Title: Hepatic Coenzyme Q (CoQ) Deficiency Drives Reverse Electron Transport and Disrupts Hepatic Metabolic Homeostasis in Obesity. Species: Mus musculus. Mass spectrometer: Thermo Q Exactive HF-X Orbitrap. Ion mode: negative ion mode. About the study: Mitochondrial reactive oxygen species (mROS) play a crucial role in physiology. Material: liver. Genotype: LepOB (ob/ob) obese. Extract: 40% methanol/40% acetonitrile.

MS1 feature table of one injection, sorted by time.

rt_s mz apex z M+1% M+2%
118 151.051 1.4e5 - - -
118 596.288 1.2e5 1 42 -
118 114.920 1.1e5 - - -
118 241.083 9.6e4 - - -
118 125.036 5.3e4 - - -
118 278.712 5.0e4 - - -
118 264.043 4.2e4 - - -
118 672.274 3.9e4 - - -
118 536.266 3.4e4 - - -
118 274.716 3.1e4 - - -
118 142.998 3.0e4 - - -
118 236.093 2.9e4 - - -
118 180.034 2.8e4 - - -
118 117.019 2.4e4 - - -
118 100.905 2.1e4 - - -
118 189.004 1.9e4 - - -
118 160.849 1.6e4 - - -
118 168.030 1.3e4 - - -
118 100.904 1.2e4 - - -
119 156.872 1.0e5 - - -
119 144.854 4.7e4 - - -
119 181.917 4.0e4 - - -
119 313.696 3.2e4 - - -
119 311.698 3.1e4 - - -
119 183.865 2.7e4 - - -
119 205.835 2.6e4 - - -
119 181.867 2.6e4 - - -
119 322.661 2.3e4 - - -
119 194.049 2.1e4 - - -
119 365.234 1.9e4 - - -
119 320.663 1.3e4 - - -
120 291.793 1.1e5 - - -
120 179.919 9.1e4 - - -
120 293.791 6.7e4 - - -
120 142.917 6.4e4 - - -
120 171.848 6.3e4 - - -
120 140.920 5.6e4 - - -
120 289.795 5.0e4 - - -
120 201.822 4.6e4 - - -
120 160.868 4.2e4 - - -
120 597.305 3.9e4 - - -
120 142.856 2.6e4 - - -
120 203.837 2.0e4 - - -
120 203.820 1.8e4 - - -
120 871.695 1.6e4 1 54 -
122 111.020 8.2e4 - - -
123 229.058 4.7e4 - - -
123 206.082 4.3e4 - - -
123 174.017 4.0e4 - - -
125 143.916 5.9e4 - - -
125 140.987 5.3e4 - - -
125 117.929 4.5e4 - - -
125 99.926 3.0e4 - - -
125 134.837 2.8e4 - - -
125 132.840 2.6e4 - - -
126 154.948 1.2e5 - - -
126 192.067 4.9e4 - - -
126 182.922 3.8e4 - - -
126 202.109 2.8e4 - - -
126 132.923 1.4e4 - - -
126 500.269 1.3e4 - - -
128 374.992 5.9e4 - - -
128 270.977 2.4e4 - - -
129 227.068 5.3e4 - - -
129 173.958 4.8e4 - - -
129 181.917 4.0e4 - - -
129 127.001 3.0e4 - - -
129 456.996 2.3e4 - - -
129 254.961 2.2e4 - - -
129 530.280 1.8e4 - - -
129 212.896 1.3e4 - - -
130 194.906 1.2e5 - - -
130 305.023 6.3e4 1 13 -
130 174.955 3.5e4 - - -
130 232.979 3.5e4 - - -
130 210.898 3.3e4 - - -
130 328.984 3.1e4 - - -
130 162.960 2.0e4 - - -
130 252.966 1.9e4 - - -
132 256.996 9.9e4 - - -
132 467.302 9.6e4 1 29 -
132 196.995 4.6e4 - - -
132 178.945 4.4e4 - - -
132 463.012 2.8e4 - - -
132 114.934 2.3e4 - - -
132 195.906 1.8e4 - - -
132 236.953 1.4e4 - - -
132 108.022 1.3e4 - - -
133 237.092 1.6e4 - - -
133 193.036 1.5e4 - - -
133 405.265 1.5e4 - - -
133 416.976 1.4e4 - - -
134 414.097 9.1e4 1 18 33
134 362.960 2.4e4 - - -
134 141.047 2.3e4 - - -
134 185.007 1.5e4 - - -
136 294.930 1.3e5 - - -
136 103.004 9.6e4 - - -
136 75.009 8.6e4 - - -
136 277.020 8.5e4 - - -
